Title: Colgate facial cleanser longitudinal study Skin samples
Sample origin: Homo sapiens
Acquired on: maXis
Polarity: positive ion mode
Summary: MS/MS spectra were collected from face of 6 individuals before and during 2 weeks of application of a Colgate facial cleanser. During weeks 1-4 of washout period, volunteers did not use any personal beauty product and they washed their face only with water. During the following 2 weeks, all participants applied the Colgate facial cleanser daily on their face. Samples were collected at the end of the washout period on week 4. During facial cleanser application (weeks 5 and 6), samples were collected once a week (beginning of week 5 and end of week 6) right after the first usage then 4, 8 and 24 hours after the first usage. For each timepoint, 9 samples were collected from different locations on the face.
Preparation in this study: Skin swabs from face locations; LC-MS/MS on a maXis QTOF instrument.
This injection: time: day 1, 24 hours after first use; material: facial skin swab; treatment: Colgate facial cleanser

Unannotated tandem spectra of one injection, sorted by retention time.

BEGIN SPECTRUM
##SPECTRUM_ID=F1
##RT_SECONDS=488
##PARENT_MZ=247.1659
  m/z (Th)     I(rel)
   247.163        784
   235.036        120
   230.139        173
   207.144        150
   124.087        999
END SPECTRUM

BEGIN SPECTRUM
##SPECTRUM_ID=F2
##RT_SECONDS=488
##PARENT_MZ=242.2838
  m/z (Th)     I(rel)
   203.064        999
END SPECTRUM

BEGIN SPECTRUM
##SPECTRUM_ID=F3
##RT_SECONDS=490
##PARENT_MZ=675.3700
  m/z (Th)     I(rel)
   675.373        999
   673.464        118
   672.459         33
   659.455         29
   655.423         29
   556.427         31
   555.427         73
   473.317         32
   465.335         29
   457.361         53
   412.204         32
   363.215         31
   355.817         41
   347.230         42
   341.357         39
   291.231         44
   283.227         36
   277.094         34
   275.195         40
   265.121         35
   235.173         36
   233.178         69
   189.127         29
   185.095         34
   175.124         43
   158.105         33
   117.089         64
    88.050         28
END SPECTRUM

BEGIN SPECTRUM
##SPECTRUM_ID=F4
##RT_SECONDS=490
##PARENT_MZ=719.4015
  m/z (Th)     I(rel)
   719.399        999
   717.528         44
   717.464         20
   716.494         32
   639.508         34
   600.449         46
   599.455        117
   599.093         27
   437.386         17
   411.356         24
   407.254         18
   405.278         21
   402.174         17
   391.293         28
   386.164         25
   357.284         22
   351.218         22
   240.087         26
   239.091         38
   219.100         17
   190.166         19
   183.216         18
   176.134         19
   175.133         23
   157.117         22
   139.052         23
   111.042         17
    87.046         19
END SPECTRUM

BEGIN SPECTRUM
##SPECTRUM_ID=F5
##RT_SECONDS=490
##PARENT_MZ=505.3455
  m/z (Th)     I(rel)
   505.346        999
   503.404         39
   503.376         51
   503.292         35
   490.430         40
   452.278         46
   431.265         28
   429.291         36
   419.289         37
   373.199         40
   347.242         28
   327.302         51
   313.212         32
   298.281         58
   293.131         64
   280.256         45
   271.180         42
   268.230         42
   239.091         51
   236.905         33
   223.128         48
   219.102         34
   211.105         42
   193.122         33
   191.184         33
   163.134         38
   131.105         30
   119.089         28
END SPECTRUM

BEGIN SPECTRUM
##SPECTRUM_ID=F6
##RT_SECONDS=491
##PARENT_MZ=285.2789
  m/z (Th)     I(rel)
   283.223        999
   272.234        560
   269.244        183
   253.218        658
   226.016        463
   225.215        402
   225.185        841
   219.212        707
   187.175        804
   181.153        305
   177.164        658
   164.153        914
   160.082        427
   137.130        743
   115.074        902
   111.117        451
   110.104        695
    97.063        573
END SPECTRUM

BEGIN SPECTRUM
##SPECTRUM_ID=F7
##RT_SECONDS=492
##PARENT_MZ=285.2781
  m/z (Th)     I(rel)
   285.282        999
   283.284         57
   283.224         71
   266.251         49
   248.102         89
   217.199         63
   207.209         68
   205.193         68
   199.082         65
   191.172         50
   177.165         50
   173.165         37
   159.140         55
   149.123         70
   130.091         73
   125.097         72
   123.115         76
   123.081         62
   117.091         43
   116.106         54
   112.116         59
   111.084         53
   109.099         77
   107.085         73
   103.078         48
    93.072        169
    90.061         57
END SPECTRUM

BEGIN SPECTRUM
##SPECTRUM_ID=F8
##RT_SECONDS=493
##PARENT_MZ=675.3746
  m/z (Th)     I(rel)
   675.369        999
   673.510         50
   673.460        105
   672.474         34
   556.421         63
   555.422        145
   466.355         37
   435.215         35
   397.345         37
   389.088         36
   310.120         36
   309.211         40
   297.257         42
   291.219         47
   283.227         45
   281.245         42
   265.161         38
   252.121         48
   251.120         45
   249.225         37
   241.164         34
   217.192         32
   205.159         33
   191.106         65
   189.126         32
   175.133         65
   126.135         41
   117.093         52
END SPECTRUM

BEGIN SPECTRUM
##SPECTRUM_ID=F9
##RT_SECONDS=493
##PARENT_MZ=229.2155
  m/z (Th)     I(rel)
   229.219        999
   227.054        121
   193.130        285
   187.170        223
   177.152        121
   131.067        165
    95.048        307
END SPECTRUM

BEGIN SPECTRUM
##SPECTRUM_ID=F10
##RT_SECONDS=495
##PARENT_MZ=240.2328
  m/z (Th)     I(rel)
   240.231        999
   193.159         98
   153.123         98
   137.099        110
END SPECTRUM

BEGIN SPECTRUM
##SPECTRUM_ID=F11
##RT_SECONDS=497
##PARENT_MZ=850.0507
  m/z (Th)     I(rel)
   850.038        348
   848.392         85
   847.589        172
   810.019         88
   808.988        156
   807.993        999
   751.543        129
   717.519         80
   693.982         87
   592.044         95
   520.396         77
   468.312         73
   451.969         71
   444.274         93
   443.294         71
   433.301         72
   373.197         89
   365.199         79
   352.207         85
   349.197        108
   328.228         77
   307.243         78
   299.927         74
   254.961        147
   235.138         85
   165.116        120
   159.112        100
   121.104         90
END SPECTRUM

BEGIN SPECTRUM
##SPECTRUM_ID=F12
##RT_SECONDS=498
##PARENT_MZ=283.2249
  m/z (Th)     I(rel)
   283.224        999
   267.165         69
   255.234         91
   239.233        104
   237.223        252
   225.071         79
   199.168        140
   185.155        114
   165.065         71
   157.115         98
   121.097         69
END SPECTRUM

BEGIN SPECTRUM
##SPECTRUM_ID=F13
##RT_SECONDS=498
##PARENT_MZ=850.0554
  m/z (Th)     I(rel)
   850.060        380
   847.577         73
   809.010        252
   808.001        999
   749.545        148
   695.982        118
   693.991        120
   675.968        182
   575.520         72
   529.336         83
   473.353         71
   467.426        102
   451.952        111
   451.305         82
   409.957         80
   388.235         70
   369.175        102
   359.950         75
   299.925        163
   285.011         86
   267.124         91
   255.948        117
   249.897         91
   245.936         85
   243.944         73
   227.906         71
   210.919        107
   183.109         78
END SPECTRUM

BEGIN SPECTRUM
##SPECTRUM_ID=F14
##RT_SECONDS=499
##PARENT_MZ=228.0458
  m/z (Th)     I(rel)
   228.045        999
   163.148         70
   135.073        103
END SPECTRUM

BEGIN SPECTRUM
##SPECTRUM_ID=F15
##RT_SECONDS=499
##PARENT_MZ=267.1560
  m/z (Th)     I(rel)
   267.153        999
   265.141        139
   251.163         37
   249.145        110
   230.123         99
   226.054         46
   223.115         86
   151.082        174
   123.085        129
    87.046        134
END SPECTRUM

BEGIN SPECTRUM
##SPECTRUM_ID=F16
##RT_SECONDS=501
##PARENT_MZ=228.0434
  m/z (Th)     I(rel)
   228.043        999
   209.151        173
   180.990         35
   175.146        178
   139.113        168
   135.114         35
   127.114        151
    91.029        161
END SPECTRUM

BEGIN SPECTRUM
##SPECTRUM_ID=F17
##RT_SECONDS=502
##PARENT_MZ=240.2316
  m/z (Th)     I(rel)
   240.229        999
   199.113         28
   192.966         46
END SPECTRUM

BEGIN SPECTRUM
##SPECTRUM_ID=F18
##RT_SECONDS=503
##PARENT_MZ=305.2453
  m/z (Th)     I(rel)
   305.241        999
   303.150         54
   302.984         74
   302.772         71
   289.168        216
   265.089        153
   252.178        167
   206.072        119
   173.159        148
END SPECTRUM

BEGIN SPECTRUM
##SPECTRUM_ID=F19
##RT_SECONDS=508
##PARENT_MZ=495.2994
  m/z (Th)     I(rel)
   495.297        999
   493.361         16
   492.771         19
   492.374         29
   490.089         11
   479.401          9
   463.322         35
   455.311         37
   451.367         22
   435.333         23
   249.101         22
   238.182         39
   235.125         44
   220.135         34
   211.131         34
   209.158         36
   207.097         44
   195.096         20
   187.201         11
   177.091         35
   164.120         31
   156.113         51
   155.073          8
   127.077         54
   123.087         47
    95.085         20
END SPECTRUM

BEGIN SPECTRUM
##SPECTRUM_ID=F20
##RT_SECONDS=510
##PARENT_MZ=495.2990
  m/z (Th)     I(rel)
   495.304        999
   493.533        104
   493.400        100
   493.355        216
   492.405        107
   474.436        128
   470.376         95
   455.332        126
   439.312        138
   405.286         78
   391.327         64
   340.257        114
   299.055        133
   297.239        128
   295.114         50
   265.180         76
   248.243         81
   231.021        119
   229.105         64
   211.141        223
   211.100        169
   195.092         71
   193.080        183
   189.129         95
   182.114        173
   175.112         52
   153.131        145
   135.076        185
END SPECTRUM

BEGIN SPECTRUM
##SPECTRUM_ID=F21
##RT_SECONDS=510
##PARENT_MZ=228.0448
  m/z (Th)     I(rel)
   228.043        999
   209.153         33
   193.143         62
   191.108         58
   169.065         61
   128.119        101
END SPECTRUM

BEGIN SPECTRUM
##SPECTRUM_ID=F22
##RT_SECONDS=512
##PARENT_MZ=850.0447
  m/z (Th)     I(rel)
   850.040        324
   847.601        135
   810.010        124
   809.005        192
   808.085         87
   808.007        999
   757.528         94
   675.998        160
   655.987        143
   553.993         95
   457.300        104
   433.253        107
   431.244         94
   385.192        117
   369.261         91
   320.920        101
   299.930         97
   298.203        105
   256.977        114
   253.217        117
   241.154         92
   233.192        111
   227.931        102
   226.222        107
   181.126        117
   171.126         89
   153.099         88
   121.100        105
END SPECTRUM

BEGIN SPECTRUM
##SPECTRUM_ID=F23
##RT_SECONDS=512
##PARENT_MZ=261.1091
  m/z (Th)     I(rel)
   261.110        999
   245.222        109
END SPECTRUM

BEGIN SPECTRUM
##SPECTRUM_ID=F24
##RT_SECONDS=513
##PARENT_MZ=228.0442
  m/z (Th)     I(rel)
   228.044        999
   226.208         37
   211.095         56
   172.073         53
   146.068         33
   141.069         42
   135.114         50
END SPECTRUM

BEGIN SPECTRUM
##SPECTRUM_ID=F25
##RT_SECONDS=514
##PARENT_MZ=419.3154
  m/z (Th)     I(rel)
   419.311        999
   417.363         35
   417.250         40
   402.345         53
   401.336         70
   384.327         16
   383.329         69
   351.330         19
   351.304         39
   313.201         50
   285.015         67
   263.191         48
   237.151         63
   234.084         28
   231.205         45
   172.104         48
   135.115         57
END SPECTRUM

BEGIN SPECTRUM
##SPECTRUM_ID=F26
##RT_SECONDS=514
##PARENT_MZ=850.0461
  m/z (Th)     I(rel)
   850.041        405
   847.606        107
   846.567        114
   834.626        109
   808.992        154
   807.998        999
   805.545        107
   676.985        110
   583.980        124
   577.529        125
   570.282        102
   561.344         99
   533.385        182
   483.312         95
   452.940        167
   441.992         95
   327.991         95
   319.932        115
   303.171        112
   236.950        112
   228.912        124
   227.102        129
   215.152        125
   210.147         97
   205.193        141
   173.097         99
   143.084         99
    95.052        127
END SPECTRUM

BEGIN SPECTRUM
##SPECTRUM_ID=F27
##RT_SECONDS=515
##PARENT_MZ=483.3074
  m/z (Th)     I(rel)
   483.311        999
   481.387        113
   481.345         47
   481.208         31
   480.350         39
   468.372         30
   466.362         45
   448.341         34
   447.196         44
   438.357         45
   389.251         67
   344.184         57
   340.141         59
   249.215         64
   239.116         52
   233.150         63
   209.115         57
   196.128         63
   173.101         61
   167.051         41
   135.088         72
   125.092         39
    93.070         72
END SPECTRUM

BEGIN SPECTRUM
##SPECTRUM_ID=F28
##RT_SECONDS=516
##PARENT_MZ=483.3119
  m/z (Th)     I(rel)
   481.449        201
   481.386        999
   481.184        363
   479.483        185
   467.396        218
   466.427        306
   466.408        282
   466.345        169
   465.417        451
   443.062        266
   431.300        298
   355.276        274
   281.298        201
   227.164        427
   224.063        354
   207.097        548
   182.189        491
   171.147        314
   145.109        483
   139.105        467
   111.043        129
    97.071        129
    95.085        443
END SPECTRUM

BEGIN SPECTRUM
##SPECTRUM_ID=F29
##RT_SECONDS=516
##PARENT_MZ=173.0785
  m/z (Th)     I(rel)
   173.082        999
   148.951        152
END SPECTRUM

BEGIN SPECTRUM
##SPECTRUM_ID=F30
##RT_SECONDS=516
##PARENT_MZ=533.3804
  m/z (Th)     I(rel)
   533.382        999
   531.394         64
   516.495         36
   473.342         35
   386.193         32
   367.222         42
   345.212         44
   322.141         31
   304.967         34
   298.282         48
   296.260         53
   289.284         51
   282.285         76
   280.264         88
   277.141         37
   259.168         36
   257.226         35
   251.122         35
   249.117         84
   245.083         49
   237.152         35
   234.231         37
   231.191         36
   227.181         41
   219.209         36
   209.123         36
   162.138         48
    95.081         31
END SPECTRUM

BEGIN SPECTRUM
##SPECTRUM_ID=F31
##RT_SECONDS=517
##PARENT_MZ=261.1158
  m/z (Th)     I(rel)
   259.163        384
   244.124        659
   243.162        527
   188.062        505
   184.169        373
   120.050        406
   107.071        999
END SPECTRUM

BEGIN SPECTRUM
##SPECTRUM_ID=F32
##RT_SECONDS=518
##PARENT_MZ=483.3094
  m/z (Th)     I(rel)
   483.305        999
   481.550         99
   480.398         95
   465.439         30
   375.065         74
   342.265         83
   321.243         67
   269.142        101
   267.167         78
   263.204         79
   239.244         90
   225.037        146
   210.056        129
   193.184        127
   177.121         21
   163.110        108
END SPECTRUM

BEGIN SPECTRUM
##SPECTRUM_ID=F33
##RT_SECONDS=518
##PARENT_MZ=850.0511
  m/z (Th)     I(rel)
   850.053        464
   847.593        342
   835.550        172
   810.015        144
   809.009        564
   807.986        999
   675.985        229
   591.391        141
   573.470        146
   543.980        205
   533.374        311
   461.288        161
   449.269        152
   447.275        159
   432.963        163
   371.140        146
   371.102        161
   319.928        176
   299.057        141
   297.924        157
   277.220        146
   275.168        152
   269.256        168
   256.959        146
   236.956        178
   219.209        161
   131.089        163
    97.066        200
END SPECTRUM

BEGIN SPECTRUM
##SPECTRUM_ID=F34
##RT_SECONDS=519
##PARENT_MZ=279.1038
  m/z (Th)     I(rel)
   277.136        104
   261.244        454
   259.168        182
   245.229        107
   210.929        112
   206.040        107
   205.100         37
   201.053        136
   191.067         88
   173.042        999
   130.072        179
   125.141        267
   120.094        123
   107.072        224
   105.071        192
    99.007        297
END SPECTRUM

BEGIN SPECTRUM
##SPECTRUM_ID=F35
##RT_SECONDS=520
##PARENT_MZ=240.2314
  m/z (Th)     I(rel)
   240.235        999
   223.206         61
   223.160         45
   223.122         52
   187.004         44
   183.099         83
   105.035         42
END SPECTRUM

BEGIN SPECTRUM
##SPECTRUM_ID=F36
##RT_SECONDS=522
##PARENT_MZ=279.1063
  m/z (Th)     I(rel)
   279.107        539
   261.244        224
   223.088         90
   211.085        143
   208.979        117
   206.088        117
   173.041        999
   159.120        114
   157.145         35
   149.022        163
   145.098        265
    99.007        108
END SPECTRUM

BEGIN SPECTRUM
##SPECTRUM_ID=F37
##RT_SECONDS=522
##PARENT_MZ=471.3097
  m/z (Th)     I(rel)
   471.310        999
   469.397         94
   456.381         63
   455.380         74
   453.358         66
   437.366        141
   434.290         46
   430.214         54
   418.252         41
   411.351         26
   411.320         31
   336.049         25
   329.129         71
   324.260         40
   281.246         61
   264.239         62
   255.218         33
   243.210         62
   237.145         57
   235.160         61
   234.182         35
   205.162         47
   203.132         85
   200.197         88
   189.163         79
   171.101         43
   125.061        103
    95.079         62
END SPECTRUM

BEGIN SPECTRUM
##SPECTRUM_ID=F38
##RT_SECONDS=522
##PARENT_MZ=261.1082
  m/z (Th)     I(rel)
   259.055        349
   246.111        794
   232.210        722
   226.153        782
   225.148        445
   171.117        686
   125.094        602
   107.070        770
    97.062        999
END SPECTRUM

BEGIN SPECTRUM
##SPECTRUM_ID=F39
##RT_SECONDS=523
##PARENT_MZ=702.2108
  m/z (Th)     I(rel)
   702.219        200
   700.476         99
   519.140        106
   447.118        124
   446.120        357
   445.118        639
   431.085        152
   430.079         94
   429.087        411
   373.097        320
   372.104        202
   371.100        999
   360.026        152
   359.026        413
   357.069        252
   356.066        195
   355.072        492
   301.060        172
   300.058        140
   299.059        519
   297.081        371
   285.006        273
   281.047        183
   267.000        124
   227.039         95
   225.051        235
   223.066        358
   207.032        125
END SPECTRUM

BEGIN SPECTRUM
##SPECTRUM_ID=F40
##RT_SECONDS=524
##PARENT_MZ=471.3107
  m/z (Th)     I(rel)
   469.361        234
   469.244        244
   468.392        303
   455.384        909
   453.393        288
   453.294        169
   436.201        239
   432.397        308
   419.380        194
   412.322        174
   408.311        293
   367.176        179
   325.212         99
   299.189        194
   288.191        169
   283.172        273
   267.236        189
   209.112        318
   195.206        229
   191.170        209
   180.059        209
   171.097        323
   153.163        239
   143.072        999
   123.109        189
    99.086        338
    97.061        398
    95.087        452
END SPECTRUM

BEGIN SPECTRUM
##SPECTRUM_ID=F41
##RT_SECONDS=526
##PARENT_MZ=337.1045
  m/z (Th)     I(rel)
   337.104        999
   335.298         35
   335.229        115
   335.179         47
   320.262         15
   319.288         43
   318.270         24
   303.309         40
   299.082         19
   279.117         30
   275.148         46
   274.247         70
   259.241         43
   250.168         11
   203.182         27
   193.124         38
   169.086         59
   165.130         31
   155.099         60
   133.092         41
    97.102         66
END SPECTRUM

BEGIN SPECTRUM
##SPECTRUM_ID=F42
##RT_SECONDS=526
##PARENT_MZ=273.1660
  m/z (Th)     I(rel)
   273.166        999
   271.282         53
   271.179         96
   271.143        115
   257.189        131
   256.156        198
   255.268         88
   254.233        105
   228.153        201
   217.161        139
   182.046        151
END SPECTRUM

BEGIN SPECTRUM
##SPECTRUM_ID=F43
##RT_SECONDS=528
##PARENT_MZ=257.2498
  m/z (Th)     I(rel)
   257.251        999
   241.226        265
   239.149        192
   229.213        213
   214.109        243
   200.177        303
   197.154        179
    85.100        201
END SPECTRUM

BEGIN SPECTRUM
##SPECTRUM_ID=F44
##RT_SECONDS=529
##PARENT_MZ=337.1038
  m/z (Th)     I(rel)
   337.104        999
   335.219         29
   335.145         62
   311.187         15
   303.294         31
   300.145         29
   293.247         63
   293.207         19
   283.116         48
   282.284         34
   279.129         24
   265.249         37
   240.236         43
   219.172         39
   211.145         48
   209.085         51
   193.156         34
   179.091         54
   169.090         36
   143.074         37
   133.085         45
   103.073         60
    97.004         50
    87.045         38
END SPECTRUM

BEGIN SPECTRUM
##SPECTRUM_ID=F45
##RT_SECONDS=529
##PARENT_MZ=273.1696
  m/z (Th)     I(rel)
   273.167        999
   271.140         59
   257.240        131
   257.211        258
   257.165        135
   256.238        166
   244.141        412
   241.145        218
   237.224        170
   183.096        242
   167.102        111
   109.097        194
END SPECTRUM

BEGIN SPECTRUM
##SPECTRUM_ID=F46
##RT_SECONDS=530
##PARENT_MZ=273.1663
  m/z (Th)     I(rel)
   273.168        999
   256.220        199
   253.178        156
   237.187        113
   193.084         94
   143.106         83
    91.033         53
    87.048        109
END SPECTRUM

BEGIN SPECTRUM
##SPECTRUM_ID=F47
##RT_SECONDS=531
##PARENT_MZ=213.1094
  m/z (Th)     I(rel)
   213.109        999
   195.138        447
   195.119        242
   194.120        155
   153.100        310
   129.069        205
END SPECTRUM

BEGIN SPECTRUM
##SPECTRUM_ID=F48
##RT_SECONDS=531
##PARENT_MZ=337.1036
  m/z (Th)     I(rel)
   337.104        999
   335.179         82
   319.277         57
   303.153         69
   293.201        106
   237.111         96
   193.117        101
   171.137         44
   165.113         52
   128.109        122
   113.060         82
    97.100        110
END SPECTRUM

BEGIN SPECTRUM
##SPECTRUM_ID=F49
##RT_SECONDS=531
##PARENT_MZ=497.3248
  m/z (Th)     I(rel)
   497.319        999
   495.393         66
   494.568         41
   475.514         24
   475.395         81
   459.397         37
   436.236         52
   403.382         59
   366.817         27
   339.101         52
   269.204         51
   261.113         64
   251.213         65
   243.136         82
   243.106         43
   239.882         51
   233.073         56
   217.152         49
   194.121         55
   185.152         59
   175.113         55
   159.113         31
   151.116         77
   135.118         85
   127.075         52
   123.118         51
   113.098         93
    95.088         75
END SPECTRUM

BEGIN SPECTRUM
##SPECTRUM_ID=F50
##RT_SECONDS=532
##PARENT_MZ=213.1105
  m/z (Th)     I(rel)
   213.110        999
   195.123        205
   167.105        160
END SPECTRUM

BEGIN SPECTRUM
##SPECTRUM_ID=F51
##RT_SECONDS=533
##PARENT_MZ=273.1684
  m/z (Th)     I(rel)
   273.166        999
   254.243         85
   254.206        135
   239.181        111
   196.967         65
   163.147         51
END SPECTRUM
